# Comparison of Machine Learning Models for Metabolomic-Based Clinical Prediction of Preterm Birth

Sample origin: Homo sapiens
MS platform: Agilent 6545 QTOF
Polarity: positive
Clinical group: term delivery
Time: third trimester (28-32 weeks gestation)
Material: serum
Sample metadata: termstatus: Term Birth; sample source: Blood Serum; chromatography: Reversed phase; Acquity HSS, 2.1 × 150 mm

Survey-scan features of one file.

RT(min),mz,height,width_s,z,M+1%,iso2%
0.93,182.057,9.8e2,3,-,-,-
0.93,254.823,3.3e3,4,-,-,-
0.93,219.169,1.3e3,4,-,-,-
0.95,318.968,1.2e3,7,-,-,-
0.95,277.212,2.0e3,3,-,-,-
0.95,123.091,1.7e3,6,-,-,-
0.95,261.011,1.1e3,7,-,-,-
0.95,376.927,9.0e2,6,-,-,-
0.96,143.118,1.6e3,6,-,-,-
0.96,116.106,1.3e3,5,-,-,-
0.96,102.127,1.3e3,4,-,-,-
0.96,162.050,1.0e3,4,-,-,-
0.96,270.957,9.5e2,4,-,-,-
0.96,195.073,8.8e2,5,-,-,-
0.96,276.216,3.5e3,5,-,-,-
0.96,158.117,3.3e3,7,1,8,-
0.96,158.153,2.7e3,6,-,-,-
0.96,302.122,1.6e3,6,-,-,-
0.96,184.107,1.3e3,7,-,-,-
0.96,215.175,1.2e3,5,-,-,-
0.96,153.102,8.6e2,5,-,-,-
0.96,251.196,8.5e2,3,-,-,-
0.97,60.055,3.9e3,11,-,-,-
0.97,180.101,1.7e3,7,1,17,-
0.97,174.151,1.2e3,6,-,-,-
0.97,340.046,1.1e3,9,-,-,-
0.97,215.139,1.1e3,8,-,-,-
0.97,172.133,8.9e2,7,-,-,-
0.97,338.049,3.5e3,9,-,-,-
0.97,169.058,1.1e3,11,-,-,-
0.97,178.084,9.4e2,9,-,-,-
0.98,208.094,1.3e3,7,-,-,-
0.98,261.091,9.5e2,8,-,-,-
0.98,197.102,8.6e2,8,-,-,-
0.98,137.071,1.1e3,10,-,-,-
0.99,227.125,5.5e3,8,-,-,-
0.99,317.157,1.2e3,6,-,-,-
0.99,174.013,8.4e2,4,-,-,-
1.00,205.068,3.5e3,14,-,-,-
1.00,154.084,2.2e3,8,-,-,-
1.00,213.123,1.3e3,7,-,-,-
1.00,174.094,1.1e3,8,-,-,-
1.00,242.100,8.9e2,8,-,-,-
1.00,365.104,4.8e3,9,1,12,-
1.00,176.127,1.2e3,8,-,-,-
1.00,102.091,1.1e3,10,-,-,-
1.00,212.089,8.6e2,10,-,-,-
1.00,226.116,8.5e2,8,-,-,-
1.01,241.154,3.1e3,7,-,-,-
1.01,182.081,3.0e3,8,1,14,-
1.01,188.128,2.5e3,8,-,-,-
1.01,141.068,1.6e3,12,-,-,-
1.01,128.070,1.2e3,9,-,-,-
1.01,320.157,9.5e2,8,-,-,-
1.01,178.107,3.4e3,11,-,-,-
1.01,291.104,1.8e3,8,-,-,-
1.01,289.088,1.5e3,10,1,17,-
1.01,172.040,9.5e2,7,-,-,-
1.01,152.069,9.3e2,10,-,-,-
1.01,159.027,9.1e2,8,-,-,-
1.02,214.071,5.7e3,7,-,-,-
1.02,169.035,3.5e3,8,1,15,-
1.02,160.097,2.0e3,10,-,-,-
1.02,230.065,1.0e3,10,-,-,-
1.02,224.089,1.0e3,8,-,-,-
1.02,110.071,1.0e3,10,-,-,-
1.02,174.114,8.7e2,9,-,-,-
1.02,186.112,3.3e3,8,-,-,-
1.02,280.138,3.3e3,8,-,-,-
1.02,147.076,2.5e3,13,-,-,-
1.02,198.073,2.2e3,10,-,-,-
1.02,146.092,1.8e3,8,-,-,-
1.02,262.127,1.7e3,9,1,17,-
1.02,170.079,1.4e3,10,-,-,-
1.02,204.123,1.4e3,8,-,-,-
1.02,142.047,1.4e3,9,-,-,-
1.02,208.069,1.3e3,9,-,-,-
1.02,228.084,1.1e3,10,-,-,-
1.02,232.118,1.1e3,8,-,-,-
1.02,219.083,9.4e2,9,-,-,-
1.02,282.117,8.9e2,7,-,-,-
1.02,137.047,8.8e2,9,-,-,-
1.03,199.108,4.5e3,8,-,-,-
1.03,187.058,3.3e3,12,1,11,-
1.03,150.058,2.9e3,8,-,-,-
1.03,240.083,2.6e3,8,1,16,-
1.03,120.065,1.9e3,11,-,-,-
1.03,202.108,1.7e3,9,-,-,-
1.03,234.066,1.3e3,13,-,-,-
1.03,184.058,9.4e2,9,-,-,-
1.03,231.083,2.1e3,10,-,-,-
1.03,217.068,1.5e3,10,-,-,-
1.04,186.087,5.0e3,8,-,-,-
1.04,126.055,3.4e3,10,-,-,-
1.04,127.047,1.6e3,9,-,-,-
1.04,229.118,1.6e3,8,-,-,-
1.04,188.091,1.5e3,10,-,-,-
1.04,133.079,1.4e3,11,-,-,-
1.04,200.089,1.4e3,11,-,-,-
1.04,172.097,9.2e2,8,-,-,-
1.04,223.082,8.4e2,12,-,-,-
1.05,213.036,3.3e3,7,-,-,-
1.05,192.086,2.4e3,12,-,-,-
1.05,190.107,1.6e3,9,-,-,-
1.05,260.113,1.6e3,10,-,-,-
1.05,217.118,1.1e3,9,-,-,-
1.05,243.083,1.0e3,10,-,-,-
1.05,216.097,9.9e2,9,-,-,-
1.05,220.117,2.3e3,9,1,15,-
1.05,156.063,1.6e3,9,-,-,-
1.05,175.048,1.3e3,9,-,-,-
1.06,70.064,1.3e3,10,-,-,-
1.06,108.044,1.0e3,8,-,-,-
1.06,130.049,6.4e3,10,1,7,-
1.06,162.021,1.3e3,17,-,-,-
1.07,294.153,1.1e3,11,-,-,-
1.08,86.096,2.5e3,9,-,-,-
1.10,104.070,9.1e2,12,-,-,-
1.12,154.047,3.8e3,8,-,-,-
1.13,153.065,2.1e3,10,-,-,-
1.14,131.929,1.5e3,9,-,-,-
1.14,223.048,1.3e3,10,-,-,-
1.15,261.022,2.4e3,8,-,-,-
1.15,182.950,1.0e3,10,-,-,-
1.16,98.984,1.4e3,9,-,-,-
1.17,209.060,3.6e3,8,-,-,-
1.17,238.012,2.1e3,7,-,-,-
1.17,158.049,1.2e3,3,-,-,-
1.19,81.009,1.3e3,7,-,-,-
1.20,188.000,1.6e3,7,-,-,-
1.20,321.015,1.1e3,7,-,-,-
1.20,164.920,9.9e2,8,-,-,-
1.21,112.530,3.7e3,7,-,-,-
1.21,104.039,1.3e3,7,-,-,-
1.21,157.083,9.1e2,7,-,-,-
1.21,191.971,8.3e2,5,-,-,-
1.22,113.963,3.6e3,7,-,-,-
1.22,86.517,1.6e3,4,-,-,-
1.22,114.024,1.2e3,7,-,-,-
1.22,269.053,4.5e3,4,-,-,-
1.22,103.022,3.3e3,8,-,-,-
1.22,158.045,1.3e3,4,-,-,-
1.22,270.107,1.1e3,7,-,-,-
1.22,193.997,1.1e3,6,-,-,-
1.23,192.979,3.5e3,5,-,-,-
1.23,89.507,1.9e3,5,-,-,-
1.23,156.036,1.7e3,8,-,-,-
1.23,94.504,1.2e3,7,-,-,-
1.23,136.048,1.0e3,2,-,-,-
1.23,215.069,2.6e3,4,-,-,-
1.23,66.004,2.3e3,6,-,-,-
1.23,132.003,1.5e3,3,-,-,-
1.23,137.019,1.4e3,5,-,-,-
1.23,112.990,1.4e3,8,-,-,-
1.23,158.962,1.3e3,4,-,-,-
1.24,108.044,8.6e2,2,-,-,-
1.25,156.063,2.3e3,6,-,-,-
1.25,313.080,1.3e3,8,-,-,-
1.25,196.042,1.1e3,2,-,-,-
1.25,140.031,1.1e3,4,-,-,-
1.25,391.076,9.4e2,5,-,-,-
1.26,205.067,4.1e3,6,1,11,-
1.26,219.083,2.7e3,7,1,20,-
1.26,299.028,2.2e3,5,-,-,-
1.26,240.083,1.7e3,4,-,-,-
1.26,167.089,1.0e3,4,-,-,-
1.26,186.112,5.7e3,3,-,-,-
1.26,302.120,4.7e3,3,1,15,-
1.26,104.052,3.4e3,4,-,-,-
1.26,148.096,3.3e3,4,-,-,-
1.26,299.195,3.3e3,3,1,16,-
1.26,186.148,2.2e3,5,-,-,-
1.26,147.075,2.0e3,4,-,-,-
1.26,318.078,1.9e3,3,-,-,-
1.26,230.063,1.8e3,3,-,-,-
1.26,284.169,1.6e3,2,-,-,-
1.26,287.649,1.5e3,4,-,-,-
1.26,146.117,1.5e3,4,-,-,-
1.26,267.057,1.5e3,3,-,-,-
1.26,293.169,1.5e3,3,-,-,-
1.26,172.097,1.4e3,4,-,-,-
1.26,194.618,1.3e3,3,2,35,-
1.26,112.050,1.2e3,4,-,-,-
1.26,206.102,1.2e3,3,-,-,-
1.26,206.138,1.2e3,5,-,-,-
1.26,246.098,1.1e3,4,-,-,-
1.26,110.070,1.1e3,5,-,-,-
1.26,254.122,1.0e3,2,-,-,-
1.26,212.999,9.4e2,4,-,-,-
1.26,337.145,9.0e2,5,-,-,-
1.26,288.146,8.9e2,4,-,-,-
1.26,303.029,8.9e2,4,-,-,-
1.26,56.049,8.3e2,4,-,-,-
1.27,202.108,5.9e3,3,-,-,-
1.27,146.091,4.2e3,5,1,8,-
1.27,199.110,3.9e3,3,-,-,-
1.27,204.062,3.6e3,3,-,-,-
1.27,158.117,3.3e3,3,-,-,-
1.27,153.064,2.8e3,6,-,-,-
1.27,144.076,2.5e3,4,-,-,-
1.27,198.112,2.3e3,4,-,-,-
1.27,318.118,2.3e3,2,-,-,-
1.27,312.110,2.3e3,3,-,-,-
1.27,152.031,2.2e3,4,-,-,-
1.27,216.122,2.2e3,3,-,-,-
1.27,203.138,2.1e3,4,-,-,-
1.27,128.070,2.0e3,3,-,-,-
1.27,174.991,2.0e3,7,-,-,-
1.27,113.033,1.9e3,4,-,-,-
1.27,154.085,1.8e3,11,-,-,-
1.27,204.123,1.7e3,7,-,-,-
1.27,247.078,1.5e3,6,-,-,-
1.27,172.133,1.5e3,3,-,-,-
1.27,219.099,1.5e3,3,-,-,-
1.27,160.104,1.5e3,3,-,-,-
1.27,200.126,1.5e3,4,-,-,-
1.27,191.019,1.5e3,4,-,-,-
1.27,326.122,1.5e3,3,-,-,-
1.27,228.122,1.4e3,3,-,-,-
1.27,197.102,1.4e3,4,-,-,-
1.27,233.099,1.4e3,7,-,-,-
1.27,226.106,1.4e3,4,-,-,-
1.27,297.179,1.4e3,3,-,-,-
1.27,259.128,1.2e3,3,-,-,-
1.27,388.228,1.2e3,3,-,-,-
1.27,234.098,1.2e3,3,-,-,-
1.27,84.044,1.2e3,3,-,-,-
1.27,231.046,1.1e3,4,-,-,-
1.27,310.146,1.1e3,3,-,-,-
1.27,116.106,1.0e3,4,-,-,-
1.27,339.138,9.9e2,3,-,-,-
1.27,386.200,9.7e2,2,-,-,-
1.27,171.112,9.4e2,4,-,-,-
1.27,201.123,9.2e2,4,-,-,-
1.27,308.132,9.0e2,4,-,-,-
1.27,230.112,8.8e2,3,-,-,-
1.27,162.076,8.8e2,3,-,-,-
1.27,170.079,8.7e2,6,-,-,-
1.27,157.097,8.2e2,4,-,-,-
1.27,95.048,6.1e3,3,-,-,-
1.27,190.107,5.5e3,4,1,10,-
1.27,344.132,5.5e3,3,1,16,-
1.27,153.040,3.3e3,3,-,-,-
1.27,213.122,3.0e3,4,-,-,-
1.27,244.126,3.0e3,3,-,-,-
1.27,215.174,2.8e3,4,-,-,-
1.27,216.097,2.7e3,3,1,26,-
1.27,138.052,2.7e3,9,-,-,-
1.27,176.091,2.5e3,3,-,-,-
1.27,232.119,2.5e3,5,-,-,-
1.27,260.112,2.4e3,3,-,-,-
1.27,144.112,2.4e3,4,-,-,-
1.27,156.101,2.3e3,4,-,-,-
1.27,190.053,2.1e3,3,-,-,-
1.27,139.050,2.1e3,4,-,-,-
1.27,215.138,2.0e3,4,-,-,-
1.27,174.151,1.9e3,6,-,-,-
1.27,208.153,1.8e3,4,-,-,-
1.27,102.055,1.8e3,4,-,-,-
1.27,102.127,1.7e3,4,-,-,-
1.27,158.091,1.6e3,4,-,-,-
1.27,184.058,1.5e3,10,-,-,-
1.27,126.065,1.5e3,4,-,-,-
1.27,114.054,1.5e3,3,-,-,-
1.27,170.091,1.3e3,4,-,-,-
1.27,115.049,1.3e3,3,-,-,-
1.27,248.112,1.2e3,3,-,-,-
1.27,187.111,1.1e3,4,-,-,-
1.27,227.138,1.1e3,3,-,-,-
1.27,323.194,1.0e3,3,-,-,-
1.27,156.076,1.0e3,3,-,-,-
1.27,263.109,9.8e2,5,-,-,-
1.27,305.082,9.6e2,3,-,-,-
1.27,357.164,9.6e2,2,-,-,-
1.27,174.077,9.5e2,3,-,-,-
1.27,132.065,9.1e2,5,-,-,-
1.27,103.053,8.9e2,3,-,-,-
1.27,176.127,8.8e2,4,-,-,-
1.27,292.138,8.4e2,3,-,-,-
1.27,190.143,8.3e2,4,-,-,-
1.28,174.113,5.0e3,4,-,-,-
1.28,124.075,3.6e3,4,-,-,-
1.28,166.085,3.4e3,5,-,-,-
1.28,110.059,2.3e3,5,-,-,-
1.28,214.107,2.0e3,4,-,-,-
1.28,100.075,1.9e3,5,-,-,-
1.28,242.100,1.8e3,4,-,-,-
1.28,215.112,1.7e3,4,-,-,-
1.28,138.090,1.7e3,5,-,-,-
1.28,152.069,1.6e3,6,-,-,-
1.28,160.107,1.5e3,4,-,-,-
1.28,184.107,1.5e3,4,-,-,-
1.28,236.999,1.2e3,4,-,-,-
1.28,210.111,1.2e3,6,-,-,-
1.28,226.044,1.1e3,4,-,-,-
1.28,328.221,8.7e2,4,-,-,-
1.28,125.071,8.3e2,6,-,-,-
1.28,231.083,5.9e3,8,-,-,-
1.28,214.068,4.3e3,8,-,-,-
1.28,241.154,2.8e3,6,1,18,-
1.28,124.086,2.5e3,4,-,-,-
1.28,180.101,2.3e3,5,1,16,-
1.28,261.093,1.8e3,9,-,-,-
1.28,316.135,1.5e3,5,-,-,-
1.28,260.043,9.6e2,4,-,-,-
1.28,196.097,9.6e2,5,-,-,-
1.29,276.143,5.3e3,5,1,16,-
1.29,188.091,2.4e3,5,-,-,-
1.29,143.032,1.7e3,7,-,-,-
1.29,305.119,1.3e3,6,-,-,-
1.29,209.089,1.2e3,7,-,-,-
1.29,170.012,1.0e3,7,-,-,-
1.29,130.525,1.0e3,5,-,-,-
1.29,276.215,3.3e3,9,1,19,-
1.29,221.032,3.2e3,7,1,11,-
1.29,172.039,1.7e3,6,-,-,-
1.29,139.074,1.2e3,7,-,-,-
1.29,230.137,1.1e3,5,-,-,-
1.29,226.068,8.8e2,9,-,-,-
1.29,176.549,8.4e2,5,-,-,-
1.30,217.067,6.1e3,8,1,7,-
1.30,150.018,2.1e3,7,-,-,-
1.30,89.071,1.7e3,5,-,-,-
1.30,176.029,1.5e3,8,-,-,-
1.31,234.999,8.8e2,7,-,-,-
1.32,159.027,5.7e3,8,1,7,-
1.32,244.993,3.6e3,6,-,-,-
1.33,337.040,1.8e3,13,-,-,-
1.33,357.006,8.7e2,4,-,-,-
1.33,157.141,1.3e3,9,-,-,-
1.33,193.973,1.3e3,7,-,-,-
1.34,159.062,3.0e3,7,-,-,-
1.37,229.067,4.6e3,8,-,-,-
1.39,215.068,2.1e3,4,-,-,-
1.39,176.066,1.2e3,7,-,-,-
1.40,213.036,1.7e3,6,-,-,-
1.41,134.107,1.8e3,3,-,-,-
1.42,269.053,2.1e3,11,-,-,-
1.42,259.024,1.0e3,12,-,-,-
1.44,94.504,8.9e2,9,-,-,-
1.45,66.004,2.1e3,16,-,-,-
1.45,137.019,1.3e3,13,-,-,-
1.45,88.932,1.1e3,93,-,-,-
1.46,188.000,1.6e3,14,-,-,-
1.47,133.033,4.2e3,5,-,-,-
1.47,117.054,1.1e3,5,-,-,-
1.47,201.073,2.0e3,15,-,-,-
1.47,219.017,9.3e2,5,-,-,-
1.48,172.058,3.3e3,5,-,-,-
1.48,244.081,1.2e3,10,-,-,-
1.48,86.517,2.0e3,12,-,-,-
1.48,154.030,1.0e3,5,-,-,-
1.50,228.084,2.6e3,8,-,-,-
1.50,249.028,1.8e3,4,-,-,-
1.50,312.111,1.3e3,5,-,-,-
1.50,143.118,1.2e3,5,-,-,-
1.50,175.059,1.1e3,4,-,-,-
1.51,215.088,4.7e3,7,-,-,-
1.51,213.122,1.7e3,6,-,-,-
1.51,162.997,1.2e3,5,-,-,-
1.53,176.029,1.4e3,5,-,-,-
1.53,327.190,1.2e3,9,1,21,-
1.53,201.030,1.2e3,5,-,-,-
1.53,269.185,9.8e2,5,-,-,-
1.53,269.087,2.0e3,8,-,-,-
1.53,277.146,1.1e3,9,-,-,-
1.54,316.136,4.3e3,6,1,13,-
1.54,191.023,9.9e2,6,-,-,-
1.54,250.104,4.0e3,5,1,12,-
1.55,176.066,6.1e3,6,1,8,-
1.55,282.190,1.1e3,6,-,-,-
1.56,280.090,9.9e2,7,-,-,-
1.56,154.083,2.7e3,6,-,-,-
1.56,216.054,1.6e3,7,-,-,-
1.56,262.096,1.4e3,6,-,-,-
1.58,108.042,5.1e3,6,1,5,-
1.58,128.070,3.2e3,6,-,-,-
1.58,163.047,2.4e3,7,-,-,-
1.58,109.076,1.6e3,5,-,-,-
1.58,365.140,1.3e3,8,-,-,-
1.58,312.117,9.7e2,3,-,-,-
1.59,261.093,4.6e3,6,-,-,-
1.61,98.060,1.1e3,6,-,-,-
1.61,252.089,9.6e2,8,-,-,-
1.61,232.128,9.3e2,6,-,-,-
1.62,174.123,8.5e2,5,-,-,-
1.63,212.089,5.1e3,6,-,-,-
1.63,190.107,1.1e3,7,-,-,-
1.63,167.079,1.8e3,7,-,-,-
1.63,136.040,9.3e2,6,-,-,-
1.64,289.149,9.1e2,7,-,-,-
1.64,234.133,9.3e2,9,-,-,-
1.66,251.136,1.1e3,6,-,-,-
1.66,241.067,2.0e3,6,-,-,-
1.68,150.052,2.4e3,10,-,-,-
1.68,203.088,1.6e3,7,-,-,-
1.69,204.123,1.8e3,6,-,-,-
1.70,245.099,3.3e3,9,-,-,-
1.70,88.076,1.7e3,5,-,-,-
1.71,97.969,1.2e3,96,-,-,-
